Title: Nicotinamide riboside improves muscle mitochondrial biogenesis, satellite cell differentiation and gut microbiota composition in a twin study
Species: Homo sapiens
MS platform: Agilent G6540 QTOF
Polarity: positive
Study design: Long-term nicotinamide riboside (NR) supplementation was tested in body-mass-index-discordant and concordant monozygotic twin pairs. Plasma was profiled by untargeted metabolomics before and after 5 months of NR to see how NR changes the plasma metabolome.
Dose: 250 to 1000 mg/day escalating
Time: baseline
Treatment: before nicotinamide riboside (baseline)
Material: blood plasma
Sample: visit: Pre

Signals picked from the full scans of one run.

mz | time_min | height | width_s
176.143 | 0.10 | 6.0e2 | 7
213.141 | 0.11 | 7.3e2 | 4
484.408 | 0.11 | 7.1e2 | 9
319.283 | 0.11 | 6.4e2 | 5
131.161 | 0.12 | 7.9e2 | 2
209.163 | 0.13 | 7.4e2 | 3
454.377 | 0.13 | 6.8e2 | 10
356.077 | 0.13 | 5.9e2 | 7
230.175 | 0.13 | 5.4e2 | 9
243.137 | 0.14 | 4.4e2 | 5
223.218 | 0.15 | 7.0e2 | 5
256.176 | 0.15 | 6.5e2 | 7
440.380 | 0.15 | 5.0e2 | 12
153.138 | 0.15 | 3.8e2 | 6
262.253 | 0.16 | 6.6e2 | 6
294.246 | 0.16 | 4.7e2 | 4
363.309 | 0.17 | 6.1e2 | 4
313.329 | 0.17 | 4.0e2 | 7
298.049 | 0.18 | 4.3e2 | 9
124.039 | 0.18 | 4.2e2 | 6
337.326 | 0.19 | 5.7e2 | 4
213.145 | 0.20 | 8.2e2 | 5
365.343 | 0.20 | 6.3e2 | 13
396.357 | 0.20 | 6.1e2 | 15
255.207 | 0.20 | 4.3e2 | 13
283.279 | 0.20 | 4.1e2 | 4
167.115 | 0.20 | 3.9e2 | 5
125.070 | 0.21 | 4.2e2 | 9
629.504 | 0.21 | 4.1e2 | 19
128.106 | 0.21 | 3.8e2 | 10
210.160 | 0.22 | 9.7e2 | 7
410.349 | 0.22 | 5.2e2 | 2
156.113 | 0.22 | 4.6e2 | 9
335.278 | 0.22 | 4.5e2 | 9
737.216 | 0.22 | 3.9e2 | 4
152.117 | 0.23 | 8.3e2 | 4
319.290 | 0.23 | 5.2e2 | 6
227.211 | 0.24 | 5.3e2 | 10
288.227 | 0.24 | 3.8e2 | 7
243.205 | 0.25 | 9.7e2 | 6
208.170 | 0.25 | 5.6e2 | 9
498.398 | 0.25 | 5.1e2 | 11
153.136 | 0.25 | 4.1e2 | 5
514.415 | 0.25 | 4.0e2 | 7
323.288 | 0.25 | 3.8e2 | 9
322.285 | 0.26 | 8.9e2 | 20
396.331 | 0.26 | 4.7e2 | 10
406.203 | 0.26 | 4.7e2 | 15
167.118 | 0.26 | 4.6e2 | 20
297.243 | 0.26 | 4.3e2 | 8
90.935 | 0.27 | 8.8e2 | 2
155.117 | 0.27 | 8.7e2 | 9
472.376 | 0.27 | 4.7e2 | 13
211.144 | 0.27 | 3.9e2 | 11
223.218 | 0.29 | 5.8e2 | 9
216.195 | 0.29 | 5.4e2 | 9
352.327 | 0.29 | 4.4e2 | 7
306.281 | 0.29 | 4.2e2 | 13
172.098 | 0.30 | 5.5e2 | 9
256.265 | 0.30 | 4.6e2 | 7
199.128 | 0.31 | 8.2e2 | 12
214.180 | 0.31 | 6.7e2 | 10
199.132 | 0.32 | 8.9e2 | 5
484.402 | 0.32 | 5.5e2 | 5
364.307 | 0.32 | 5.2e2 | 8
346.133 | 0.32 | 5.1e2 | 13
126.110 | 0.32 | 4.2e2 | 9
364.144 | 0.32 | 3.7e2 | 9
243.135 | 0.33 | 9.8e2 | 11
410.350 | 0.33 | 7.9e2 | 4
172.169 | 0.33 | 7.6e2 | 6
337.321 | 0.33 | 6.7e2 | 6
131.162 | 0.33 | 5.0e2 | 10
149.025 | 0.33 | 4.4e2 | 4
239.150 | 0.34 | 8.2e2 | 11
422.348 | 0.34 | 5.7e2 | 15
206.191 | 0.34 | 5.2e2 | 8
290.287 | 0.34 | 5.0e2 | 15
256.174 | 0.34 | 4.8e2 | 13
227.172 | 0.35 | 1.9e3 | 21
142.095 | 0.35 | 7.3e2 | 4
566.569 | 0.35 | 5.7e2 | 8
453.345 | 0.35 | 5.2e2 | 5
124.039 | 0.35 | 4.9e2 | 9
224.127 | 0.35 | 4.9e2 | 5
572.462 | 0.35 | 4.3e2 | 15
542.426 | 0.35 | 3.9e2 | 11
176.143 | 0.36 | 4.6e2 | 12
211.090 | 0.36 | 4.3e2 | 7
268.230 | 0.36 | 4.3e2 | 4
141.102 | 0.37 | 6.4e2 | 5
153.139 | 0.37 | 5.9e2 | 8
313.329 | 0.37 | 4.2e2 | 6
243.209 | 0.38 | 7.3e2 | 3
155.117 | 0.38 | 7.2e2 | 4
208.133 | 0.38 | 4.4e2 | 7
277.201 | 0.38 | 4.2e2 | 5
225.125 | 0.38 | 4.1e2 | 11
262.254 | 0.39 | 6.8e2 | 8
133.076 | 0.39 | 6.7e2 | 4
156.139 | 0.39 | 3.9e2 | 10
410.373 | 0.40 | 4.4e2 | 7
325.203 | 0.40 | 4.2e2 | 6
157.134 | 0.41 | 6.2e2 | 6
410.346 | 0.41 | 4.2e2 | 3
529.428 | 0.43 | 1.7e3 | 4
577.332 | 0.43 | 1.4e3 | 4
547.397 | 0.44 | 2.2e3 | 2
754.402 | 0.45 | 2.1e3 | 2
397.201 | 0.45 | 2.1e3 | 4
193.158 | 0.45 | 1.7e3 | 3
620.345 | 0.45 | 1.7e3 | 3
211.170 | 0.45 | 1.5e3 | 3
405.373 | 0.46 | 2.0e3 | 2
618.332 | 0.46 | 2.0e3 | 4
555.443 | 0.46 | 1.9e3 | 3
267.173 | 0.46 | 1.8e3 | 3
214.181 | 0.46 | 1.6e3 | 8
301.217 | 0.46 | 1.6e3 | 5
600.317 | 0.46 | 1.6e3 | 4
612.331 | 0.46 | 1.1e3 | 4
493.390 | 0.47 | 2.1e3 | 2
541.451 | 0.47 | 2.1e3 | 3
497.423 | 0.47 | 2.0e3 | 5
293.210 | 0.47 | 1.8e3 | 3
378.323 | 0.47 | 1.7e3 | 9
615.488 | 0.47 | 1.6e3 | 6
334.186 | 0.47 | 1.5e3 | 5
319.285 | 0.47 | 1.4e3 | 4
372.346 | 0.48 | 1.9e3 | 2
628.502 | 0.48 | 1.9e3 | 6
178.159 | 0.48 | 1.7e3 | 6
59.060 | 0.48 | 1.6e3 | 7
396.345 | 0.48 | 1.1e3 | 5
575.315 | 0.49 | 2.1e3 | 4
331.132 | 0.49 | 2.0e3 | 3
688.521 | 0.49 | 1.9e3 | 2
59.049 | 0.49 | 1.6e3 | 3
702.536 | 0.49 | 1.5e3 | 2
269.222 | 0.49 | 1.3e3 | 3
563.214 | 0.50 | 1.8e3 | 2
578.283 | 0.50 | 1.8e3 | 2
164.143 | 0.50 | 1.5e3 | 2
535.440 | 0.50 | 1.2e3 | 4
243.135 | 0.50 | 1.1e3 | 7
882.433 | 0.51 | 1.7e3 | 4
940.474 | 0.51 | 1.3e3 | 4
810.409 | 0.51 | 1.1e3 | 3
566.284 | 0.51 | 1.0e3 | 3
262.252 | 0.51 | 7.1e2 | 5
838.410 | 0.52 | 1.3e3 | 3
216.195 | 0.52 | 1.2e3 | 2
766.385 | 0.52 | 1.1e3 | 3
1012.499 | 0.52 | 1.1e3 | 6
234.222 | 0.52 | 9.7e2 | 6
1054.506 | 0.52 | 8.8e2 | 4
615.246 | 0.53 | 2.2e3 | 4
254.160 | 0.53 | 2.0e3 | 2
666.334 | 0.53 | 2.0e3 | 3
898.461 | 0.53 | 1.8e3 | 4
111.116 | 0.53 | 1.8e3 | 4
884.445 | 0.53 | 1.8e3 | 4
768.397 | 0.53 | 1.6e3 | 4
754.383 | 0.53 | 1.5e3 | 6
1070.534 | 0.53 | 1.2e3 | 3
181.133 | 0.53 | 1.1e3 | 10
322.285 | 0.53 | 1.1e3 | 9
896.449 | 0.53 | 1.0e3 | 4
696.347 | 0.53 | 8.8e2 | 4
319.283 | 0.53 | 8.1e2 | 7
242.221 | 0.53 | 7.6e2 | 10
565.568 | 0.53 | 7.4e2 | 10
796.398 | 0.54 | 2.2e3 | 4
212.145 | 0.54 | 1.8e3 | 12
475.217 | 0.54 | 1.7e3 | 2
840.423 | 0.54 | 1.6e3 | 4
530.285 | 0.54 | 1.6e3 | 6
364.307 | 0.54 | 1.5e3 | 4
441.315 | 0.54 | 1.5e3 | 2
148.112 | 0.54 | 1.4e3 | 6
128.107 | 0.54 | 1.2e3 | 6
883.439 | 0.54 | 8.8e2 | 9
1330.664 | 0.54 | 8.6e2 | 2
1026.512 | 0.54 | 8.2e2 | 4
854.434 | 0.54 | 7.9e2 | 4
1028.527 | 0.55 | 1.9e3 | 3
926.457 | 0.55 | 1.5e3 | 4
970.486 | 0.55 | 1.5e3 | 4
239.081 | 0.55 | 1.3e3 | 4
408.332 | 0.55 | 1.2e3 | 3
1098.536 | 0.55 | 1.2e3 | 2
1014.507 | 0.55 | 1.2e3 | 6
850.543 | 0.55 | 1.1e3 | 3
143.117 | 0.55 | 1.0e3 | 10
825.411 | 0.55 | 9.5e2 | 3
826.412 | 0.55 | 9.2e2 | 4
1100.550 | 0.55 | 9.1e2 | 3
1142.560 | 0.55 | 8.3e2 | 9
340.193 | 0.55 | 8.2e2 | 5
279.159 | 0.55 | 7.5e2 | 7
1186.587 | 0.55 | 7.2e2 | 5
984.494 | 0.55 | 5.4e2 | 4
1158.590 | 0.56 | 1.2e3 | 3
199.128 | 0.56 | 1.2e3 | 9
1056.525 | 0.56 | 1.0e3 | 4
1144.571 | 0.56 | 9.6e2 | 4
956.477 | 0.56 | 8.3e2 | 4
557.447 | 0.56 | 8.2e2 | 9
243.207 | 0.56 | 7.4e2 | 6
134.096 | 0.56 | 7.2e2 | 7
890.949 | 0.56 | 6.3e2 | 2
644.164 | 0.57 | 1.6e3 | 2
428.337 | 0.57 | 1.1e3 | 6
633.256 | 0.57 | 9.8e2 | 4
216.159 | 0.57 | 9.7e2 | 3
601.474 | 0.57 | 9.3e2 | 7
372.348 | 0.57 | 8.4e2 | 3
681.242 | 0.57 | 8.4e2 | 7
868.432 | 0.57 | 7.8e2 | 4
955.479 | 0.57 | 7.1e2 | 5
213.141 | 0.57 | 6.2e2 | 7
659.513 | 0.57 | 5.6e2 | 7
410.347 | 0.57 | 4.9e2 | 4
642.155 | 0.58 | 2.0e3 | 2
162.128 | 0.58 | 1.1e3 | 10
242.176 | 0.58 | 1.1e3 | 5
1418.718 | 0.58 | 5.8e2 | 2
251.142 | 0.59 | 1.5e3 | 4
480.212 | 0.59 | 1.3e3 | 4
451.426 | 0.59 | 1.3e3 | 4
155.117 | 0.59 | 8.4e2 | 5
256.226 | 0.59 | 6.6e2 | 4
1102.545 | 0.59 | 6.2e2 | 4
998.493 | 0.59 | 4.5e2 | 5
581.240 | 0.60 | 2.1e3 | 4
331.129 | 0.60 | 1.8e3 | 4
158.118 | 0.60 | 1.6e3 | 3
243.288 | 0.60 | 1.1e3 | 10
332.131 | 0.60 | 9.5e2 | 4
125.090 | 0.60 | 8.2e2 | 4
316.321 | 0.60 | 8.1e2 | 10
203.064 | 0.60 | 8.1e2 | 10
430.384 | 0.61 | 2.0e3 | 4
276.196 | 0.61 | 1.9e3 | 13
417.232 | 0.61 | 1.3e3 | 2
617.260 | 0.61 | 1.1e3 | 2
129.102 | 0.61 | 9.7e2 | 10
529.208 | 0.61 | 8.9e2 | 4
243.209 | 0.61 | 6.9e2 | 3
934.474 | 0.61 | 6.9e2 | 2
237.232 | 0.61 | 6.3e2 | 8
157.134 | 0.61 | 6.1e2 | 5
992.494 | 0.61 | 5.5e2 | 3
289.293 | 0.61 | 5.3e2 | 5
1028.510 | 0.61 | 4.2e2 | 4
324.135 | 0.62 | 1.9e3 | 2
139.123 | 0.62 | 1.7e3 | 12
202.137 | 0.62 | 1.7e3 | 2
105.954 | 0.62 | 1.2e3 | 4
122.055 | 0.62 | 7.5e2 | 6
195.186 | 0.62 | 6.7e2 | 6
141.103 | 0.62 | 5.7e2 | 4
358.094 | 0.62 | 4.3e2 | 4
699.406 | 0.63 | 2.0e3 | 3
152.070 | 0.63 | 1.2e3 | 3
229.199 | 0.63 | 1.1e3 | 3
182.153 | 0.63 | 1.0e3 | 3
434.205 | 0.63 | 8.4e2 | 4
168.122 | 0.63 | 8.1e2 | 6
396.353 | 0.63 | 6.4e2 | 3
209.161 | 0.63 | 6.0e2 | 3
607.251 | 0.63 | 5.9e2 | 3
999.502 | 0.63 | 5.8e2 | 6
703.201 | 0.64 | 1.8e3 | 3
901.686 | 0.64 | 1.0e3 | 2
285.297 | 0.64 | 9.9e2 | 11
1064.531 | 0.64 | 5.5e2 | 4
1020.511 | 0.64 | 4.5e2 | 4
283.173 | 0.64 | 4.3e2 | 4
172.133 | 0.65 | 1.5e3 | 4
902.700 | 0.65 | 1.3e3 | 2
226.216 | 0.65 | 9.4e2 | 3
381.341 | 0.65 | 6.6e2 | 4
679.513 | 0.65 | 6.2e2 | 6
1129.563 | 0.65 | 4.7e2 | 4
262.252 | 0.66 | 8.4e2 | 4
738.540 | 0.68 | 8.8e2 | 4
719.576 | 0.69 | 1.6e3 | 4
741.558 | 0.69 | 1.4e3 | 2
166.062 | 0.69 | 1.3e3 | 3
690.541 | 0.70 | 1.5e3 | 3
496.338 | 0.70 | 1.2e3 | 2
388.254 | 0.71 | 1.9e3 | 2
1476.105 | 0.71 | 1.8e3 | 4
432.278 | 0.71 | 1.5e3 | 2
386.326 | 0.71 | 1.5e3 | 2
814.558 | 0.71 | 1.4e3 | 5
520.334 | 0.71 | 1.2e3 | 4
850.595 | 0.71 | 9.9e2 | 3
133.084 | 0.71 | 5.1e2 | 3
1482.091 | 0.72 | 2.2e3 | 2
826.596 | 0.72 | 1.8e3 | 4
821.598 | 0.72 | 1.7e3 | 7
838.559 | 0.72 | 9.7e2 | 6
582.244 | 0.73 | 1.5e3 | 2
854.558 | 0.73 | 1.5e3 | 4
317.150 | 0.73 | 9.4e2 | 6
128.108 | 0.74 | 2.0e3 | 2
414.337 | 0.74 | 2.0e3 | 2
172.133 | 0.74 | 1.9e3 | 2
1548.115 | 0.74 | 1.8e3 | 2
856.576 | 0.74 | 1.2e3 | 6
356.193 | 0.74 | 1.0e3 | 6
286.144 | 0.74 | 7.8e2 | 11
182.154 | 0.74 | 7.5e2 | 4
276.195 | 0.74 | 7.0e2 | 3
331.267 | 0.74 | 6.3e2 | 7
139.123 | 0.75 | 2.1e3 | 4
700.527 | 0.75 | 2.1e3 | 3
844.528 | 0.75 | 7.0e2 | 12
840.577 | 0.75 | 6.5e2 | 4
836.546 | 0.75 | 5.0e2 | 8
316.321 | 0.75 | 4.4e2 | 4
282.279 | 0.76 | 1.9e3 | 2
738.509 | 0.76 | 1.4e3 | 3
123.116 | 0.76 | 1.2e3 | 3
322.286 | 0.76 | 9.8e2 | 10
181.133 | 0.76 | 8.7e2 | 5
170.153 | 0.76 | 8.6e2 | 6
1498.094 | 0.76 | 8.2e2 | 6
824.642 | 0.76 | 7.6e2 | 5
385.307 | 0.76 | 5.1e2 | 4
298.274 | 0.77 | 2.1e3 | 2
358.284 | 0.77 | 1.8e3 | 4
480.316 | 0.77 | 1.4e3 | 4
718.552 | 0.77 | 1.4e3 | 4
150.127 | 0.77 | 1.2e3 | 5
285.298 | 0.77 | 7.1e2 | 19
341.252 | 0.78 | 7.8e2 | 3
848.553 | 0.78 | 6.0e2 | 6
131.161 | 0.78 | 5.6e2 | 3
272.259 | 0.79 | 1.7e3 | 3
854.567 | 0.79 | 9.3e2 | 4
516.416 | 0.79 | 7.9e2 | 18
753.551 | 0.79 | 7.8e2 | 8
230.176 | 0.79 | 6.9e2 | 7
75.055 | 0.79 | 6.7e2 | 2
714.509 | 0.79 | 6.5e2 | 4
166.159 | 0.79 | 5.5e2 | 3
171.149 | 0.79 | 5.3e2 | 17
332.262 | 0.80 | 1.5e3 | 3
311.313 | 0.80 | 1.3e3 | 18
442.292 | 0.80 | 9.8e2 | 4
109.076 | 0.80 | 8.3e2 | 4
331.249 | 0.80 | 6.4e2 | 7
816.577 | 0.80 | 5.5e2 | 6
820.526 | 0.81 | 1.1e3 | 3
312.327 | 0.81 | 9.1e2 | 8
199.130 | 0.81 | 7.6e2 | 10
347.314 | 0.81 | 4.6e2 | 26
515.413 | 0.82 | 2.0e3 | 12
288.290 | 0.82 | 2.0e3 | 38
386.291 | 0.82 | 1.6e3 | 4
790.562 | 0.82 | 1.4e3 | 4
266.223 | 0.82 | 9.2e2 | 9
175.096 | 0.82 | 5.4e2 | 7
672.524 | 0.82 | 5.0e2 | 9
86.060 | 0.84 | 1.8e3 | 2
490.353 | 0.84 | 1.6e3 | 4
164.074 | 0.84 | 1.0e3 | 3
181.135 | 0.84 | 9.7e2 | 5
128.071 | 0.84 | 8.0e2 | 4
716.351 | 0.84 | 6.2e2 | 4
616.252 | 0.84 | 5.8e2 | 2
728.547 | 0.84 | 5.2e2 | 3
681.241 | 0.84 | 4.7e2 | 2
195.185 | 0.84 | 4.6e2 | 7
338.233 | 0.85 | 2.2e3 | 4
532.439 | 0.85 | 1.9e3 | 18
319.129 | 0.85 | 1.8e3 | 4
384.347 | 0.85 | 1.6e3 | 17
682.363 | 0.85 | 1.5e3 | 5
210.160 | 0.85 | 6.7e2 | 4
440.383 | 0.85 | 6.5e2 | 17
249.133 | 0.85 | 6.3e2 | 2
145.984 | 0.85 | 6.1e2 | 11
369.350 | 0.85 | 3.9e2 | 6
223.118 | 0.86 | 1.5e3 | 3
824.562 | 0.86 | 9.2e2 | 6
391.343 | 0.86 | 8.6e2 | 23
195.150 | 0.86 | 7.0e2 | 7
1406.826 | 0.86 | 5.6e2 | 4
1194.818 | 0.86 | 5.6e2 | 17
688.520 | 0.86 | 5.3e2 | 11
665.461 | 0.86 | 5.2e2 | 14
172.134 | 0.87 | 2.1e3 | 3
1358.826 | 0.87 | 2.0e3 | 4
105.954 | 0.87 | 1.4e3 | 11
384.275 | 0.87 | 8.8e2 | 3
1382.826 | 0.87 | 7.9e2 | 4
